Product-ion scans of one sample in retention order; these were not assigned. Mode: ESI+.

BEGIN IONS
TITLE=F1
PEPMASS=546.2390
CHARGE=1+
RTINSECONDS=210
365.024 100
188.953 67
511.189 36
334.894 31
382.802 27
382.122 25
500.845 20
499.837 15
170.969 13
477.710 13
317.073 12
498.946 11
492.748 10
504.874 7
299.062 6
492.107 6
398.931 5
486.356 5
334.029 5
238.914 4
298.344 4
475.086 4
504.199 4
509.994 4
498.222 4
346.817 3
379.710 3
502.494 3
END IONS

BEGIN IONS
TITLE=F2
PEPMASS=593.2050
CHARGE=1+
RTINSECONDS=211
405.042 100
217.026 37
406.133 13
546.881 3
218.122 3
END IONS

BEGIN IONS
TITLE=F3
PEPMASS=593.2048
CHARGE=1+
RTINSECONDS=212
405.074 100
217.011 39
406.028 13
546.698 4
218.065 3
END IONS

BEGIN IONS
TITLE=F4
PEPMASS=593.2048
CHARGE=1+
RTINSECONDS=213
405.104 100
217.040 37
406.142 11
546.759 4
217.960 2
END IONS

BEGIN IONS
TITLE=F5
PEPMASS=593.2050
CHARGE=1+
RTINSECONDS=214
405.126 100
217.023 39
406.106 16
546.811 5
218.037 3
END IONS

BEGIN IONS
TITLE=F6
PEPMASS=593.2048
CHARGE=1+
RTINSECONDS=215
405.126 100
217.065 33
406.067 16
546.757 4
218.146 2
END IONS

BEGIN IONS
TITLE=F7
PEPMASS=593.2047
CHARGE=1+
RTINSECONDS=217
405.121 100
217.063 36
406.101 19
218.119 3
546.850 3
END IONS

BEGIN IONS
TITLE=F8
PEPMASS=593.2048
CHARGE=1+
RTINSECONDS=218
405.109 100
217.035 41
406.029 15
546.825 4
545.898 2
END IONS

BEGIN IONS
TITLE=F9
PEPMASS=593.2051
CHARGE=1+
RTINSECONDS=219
405.096 100
217.033 35
406.118 20
218.066 4
546.914 4
END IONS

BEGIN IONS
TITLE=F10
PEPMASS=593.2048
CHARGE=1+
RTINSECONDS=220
405.126 100
217.034 41
406.019 18
545.943 2
547.837 2
END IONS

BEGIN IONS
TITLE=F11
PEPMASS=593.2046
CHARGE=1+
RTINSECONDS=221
405.111 100
217.028 43
406.080 15
546.723 4
218.067 3
END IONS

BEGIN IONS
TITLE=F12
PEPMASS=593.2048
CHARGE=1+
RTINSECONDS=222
405.064 100
216.968 37
406.161 13
546.799 6
547.896 2
345.059 2
END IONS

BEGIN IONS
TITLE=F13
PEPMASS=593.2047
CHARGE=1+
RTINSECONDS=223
405.138 100
217.032 37
406.137 14
546.718 3
545.878 3
END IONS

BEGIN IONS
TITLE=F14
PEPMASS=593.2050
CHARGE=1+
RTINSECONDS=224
405.108 100
216.993 37
406.007 14
546.734 4
218.082 3
545.964 3
END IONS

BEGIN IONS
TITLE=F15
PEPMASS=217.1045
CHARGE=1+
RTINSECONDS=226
217.106 100
175.029 46
175.948 16
171.083 16
181.033 15
173.153 13
170.101 10
173.946 8
111.131 5
176.900 5
187.196 4
172.089 3
185.142 2
143.017 2
196.945 2
129.125 1
161.947 1
212.039 1
153.108 1
END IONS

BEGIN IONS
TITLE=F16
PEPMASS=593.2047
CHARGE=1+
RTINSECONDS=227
405.122 100
217.035 36
406.066 14
546.684 4
218.161 3
547.832 2
END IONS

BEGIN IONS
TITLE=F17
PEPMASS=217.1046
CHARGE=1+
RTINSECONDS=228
174.943 100
175.889 52
181.049 36
171.033 35
170.041 33
173.067 19
173.929 15
155.100 15
189.004 12
177.079 11
163.129 11
127.059 11
73.012 10
182.026 10
179.898 9
194.981 7
169.154 6
100.072 6
188.031 6
196.081 5
160.088 5
184.235 5
98.918 4
118.930 4
186.185 4
129.077 4
186.928 3
179.162 3
END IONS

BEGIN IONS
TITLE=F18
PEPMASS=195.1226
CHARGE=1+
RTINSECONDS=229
89.071 100
133.055 83
153.914 32
152.897 23
150.996 20
107.017 7
138.077 3
END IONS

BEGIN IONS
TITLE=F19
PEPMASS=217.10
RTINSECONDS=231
175.042 100
176.027 64
180.958 52
171.034 41
170.140 26
184.952 23
189.934 19
155.089 18
172.062 17
111.125 14
177.039 12
179.992 12
127.028 11
130.146 11
173.909 11
181.987 10
143.078 8
188.145 8
173.184 7
157.103 6
168.197 6
158.161 6
165.931 5
163.195 5
189.121 4
191.184 4
150.992 3
125.078 3
END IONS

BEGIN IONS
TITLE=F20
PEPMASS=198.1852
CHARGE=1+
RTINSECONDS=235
156.938 100
155.909 58
97.083 27
169.975 17
138.092 16
111.126 15
95.120 14
135.061 13
157.907 12
107.148 10
152.004 9
114.002 9
125.062 9
168.863 8
155.030 8
128.104 7
141.110 7
163.113 6
161.081 6
171.151 6
167.977 5
112.059 5
162.067 4
137.002 4
154.172 4
101.105 4
89.092 3
124.103 3
END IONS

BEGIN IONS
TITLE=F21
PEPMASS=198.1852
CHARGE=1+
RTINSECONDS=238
157.005 100
155.997 89
97.071 40
83.097 31
95.079 23
121.140 23
170.215 22
152.012 21
93.130 16
107.147 16
161.144 13
163.078 11
153.153 11
126.099 10
114.087 9
141.096 8
155.124 8
128.104 8
125.167 7
79.100 7
85.085 6
86.017 6
124.093 6
139.027 5
91.120 5
151.195 5
162.089 5
109.145 5
END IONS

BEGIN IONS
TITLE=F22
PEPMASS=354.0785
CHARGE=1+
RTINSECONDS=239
224.985 100
207.904 24
177.039 22
278.981 20
130.027 10
261.030 4
122.034 2
END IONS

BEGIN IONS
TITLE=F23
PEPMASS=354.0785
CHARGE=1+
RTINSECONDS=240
224.972 100
207.960 23
177.013 21
279.051 17
130.027 10
260.979 5
312.766 2
END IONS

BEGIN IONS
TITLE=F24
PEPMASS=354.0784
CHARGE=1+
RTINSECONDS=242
224.937 100
207.909 24
176.988 19
279.023 16
130.050 10
260.963 3
121.992 2
END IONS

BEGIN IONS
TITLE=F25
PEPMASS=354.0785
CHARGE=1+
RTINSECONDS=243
225.027 100
207.888 23
177.054 21
279.004 18
130.024 12
261.076 5
122.021 2
END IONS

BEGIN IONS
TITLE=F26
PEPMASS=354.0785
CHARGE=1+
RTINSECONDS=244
224.984 100
207.929 24
177.010 19
278.994 17
130.041 11
260.937 4
121.990 3
END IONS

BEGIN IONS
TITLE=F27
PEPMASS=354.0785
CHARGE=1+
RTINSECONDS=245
224.946 100
207.857 23
177.006 18
278.965 17
130.046 10
261.000 4
121.962 2
END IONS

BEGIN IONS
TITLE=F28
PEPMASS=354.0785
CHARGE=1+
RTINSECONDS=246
224.987 100
207.964 23
177.013 19
278.969 16
130.022 11
261.003 4
122.021 2
END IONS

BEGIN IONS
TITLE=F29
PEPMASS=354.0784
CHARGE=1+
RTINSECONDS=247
225.044 100
207.941 22
177.026 21
279.029 17
130.020 11
260.990 4
122.041 3
END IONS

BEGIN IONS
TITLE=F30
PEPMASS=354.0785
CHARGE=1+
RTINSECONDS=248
224.990 100
207.911 24
177.044 20
279.018 15
130.037 10
260.971 4
122.117 2
END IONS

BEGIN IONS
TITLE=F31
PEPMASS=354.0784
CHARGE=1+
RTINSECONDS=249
225.003 100
207.920 24
177.025 18
278.938 17
130.042 11
260.960 4
122.024 3
END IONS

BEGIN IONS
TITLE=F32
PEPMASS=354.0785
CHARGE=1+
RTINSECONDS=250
224.968 100
207.940 22
176.984 20
278.962 18
130.016 11
260.945 4
END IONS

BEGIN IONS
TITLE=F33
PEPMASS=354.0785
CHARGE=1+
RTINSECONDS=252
224.977 100
207.887 24
177.039 21
278.951 18
130.064 11
260.987 4
122.094 2
END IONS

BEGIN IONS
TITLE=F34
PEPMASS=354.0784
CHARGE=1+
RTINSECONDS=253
225.006 100
207.897 21
177.072 19
278.953 17
129.999 13
261.023 5
121.967 3
312.744 2
END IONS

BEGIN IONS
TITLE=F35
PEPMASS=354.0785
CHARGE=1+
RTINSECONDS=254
224.946 100
207.881 22
177.034 20
279.011 17
130.021 11
260.964 4
121.953 3
END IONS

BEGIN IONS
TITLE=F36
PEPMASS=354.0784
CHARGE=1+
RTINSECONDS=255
224.999 100
207.944 22
177.023 19
279.033 18
130.046 10
260.985 4
122.028 3
312.922 2
END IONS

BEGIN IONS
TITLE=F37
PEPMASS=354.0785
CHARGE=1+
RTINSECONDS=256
224.947 100
207.888 24
177.024 21
279.001 17
130.048 13
260.954 4
121.989 3
312.816 3
END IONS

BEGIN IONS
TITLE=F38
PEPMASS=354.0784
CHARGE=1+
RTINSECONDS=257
224.932 100
207.899 22
177.051 21
278.981 16
129.987 11
260.944 5
312.987 3
END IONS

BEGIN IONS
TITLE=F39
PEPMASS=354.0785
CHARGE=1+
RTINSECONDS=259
225.011 100
207.950 21
177.001 19
278.995 18
130.070 9
260.999 4
312.847 3
END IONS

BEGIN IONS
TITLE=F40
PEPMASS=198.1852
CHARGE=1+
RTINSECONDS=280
156.922 100
155.911 63
152.021 14
107.100 14
138.065 13
157.825 13
154.997 13
161.093 11
121.053 10
114.151 10
79.070 10
128.171 9
151.053 8
138.995 8
169.156 7
170.100 7
137.125 7
152.961 6
135.058 6
154.100 5
98.137 5
125.020 4
141.164 4
67.065 3
123.061 3
END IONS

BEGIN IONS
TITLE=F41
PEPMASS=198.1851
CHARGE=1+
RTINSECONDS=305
156.964 100
156.022 79
95.077 18
157.849 14
152.075 14
125.151 13
141.120 12
142.188 11
138.160 11
79.075 10
100.069 10
111.052 9
161.042 9
155.059 7
151.038 6
114.148 6
109.116 6
98.945 5
135.144 5
85.104 5
67.034 4
137.049 4
139.136 4
163.152 4
153.087 4
165.136 4
162.137 4
133.054 4
END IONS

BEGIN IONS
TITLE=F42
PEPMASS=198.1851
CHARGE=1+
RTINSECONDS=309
156.966 100
155.930 90
138.088 16
107.049 15
69.019 13
151.917 12
154.994 11
141.026 11
163.136 10
100.105 9
135.143 9
85.978 8
128.104 8
151.102 8
170.158 6
111.118 6
142.160 5
154.096 4
125.069 4
138.974 3
109.116 3
125.984 3
137.162 3
END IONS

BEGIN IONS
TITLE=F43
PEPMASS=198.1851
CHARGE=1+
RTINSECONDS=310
198.185 100
156.920 17
155.954 13
97.124 6
69.073 4
107.067 4
152.054 3
138.124 3
111.017 3
93.039 3
161.072 2
137.016 2
135.062 2
169.073 1
155.162 1
125.107 1
128.132 1
151.133 1
170.108 1
142.178 1
108.946 1
153.094 1
124.140 1
171.014 1
91.093 1
163.003 1
133.161 1
END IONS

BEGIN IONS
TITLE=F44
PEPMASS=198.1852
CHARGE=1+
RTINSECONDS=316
156.931 100
155.947 76
97.067 31
107.102 25
151.897 15
138.072 15
93.078 14
151.173 12
157.887 11
163.203 11
142.110 10
71.968 10
141.116 9
125.149 9
155.071 9
124.113 7
160.904 6
135.128 6
133.033 6
162.139 6
113.101 6
137.166 5
170.165 5
152.843 4
139.027 4
126.063 3
140.154 3
END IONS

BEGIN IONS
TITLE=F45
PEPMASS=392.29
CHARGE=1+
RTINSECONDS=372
149.003 100
166.982 25
278.935 22
350.792 9
150.032 7
279.938 3
END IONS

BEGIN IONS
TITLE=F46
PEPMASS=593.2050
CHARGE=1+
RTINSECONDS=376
405.105 100
217.050 35
406.105 13
546.843 7
218.108 3
END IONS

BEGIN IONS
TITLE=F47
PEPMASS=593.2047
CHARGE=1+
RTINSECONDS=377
405.117 100
217.058 36
406.119 16
546.816 2
218.123 2
END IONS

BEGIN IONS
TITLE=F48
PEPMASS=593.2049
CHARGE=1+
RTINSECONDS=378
405.118 100
217.032 37
406.084 20
218.191 3
546.928 3
END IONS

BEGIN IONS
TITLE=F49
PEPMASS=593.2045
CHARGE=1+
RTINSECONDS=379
405.105 100
217.005 35
406.078 16
218.094 2
END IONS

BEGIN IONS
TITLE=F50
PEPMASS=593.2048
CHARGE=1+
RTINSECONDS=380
405.122 100
217.039 33
406.098 13
546.671 4
218.055 3
END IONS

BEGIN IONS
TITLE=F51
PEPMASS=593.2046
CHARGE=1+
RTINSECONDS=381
405.048 100
217.016 41
406.121 14
546.880 3
218.189 2
END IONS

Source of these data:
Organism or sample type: Thalassiosira pseudonana
Instrument: Thermo Scientific LTQ FT Ultra
This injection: extract: 90:10 water:acetonitrile; method: reverse phase LC, LTQ FT Ultra, ESI positive
Project: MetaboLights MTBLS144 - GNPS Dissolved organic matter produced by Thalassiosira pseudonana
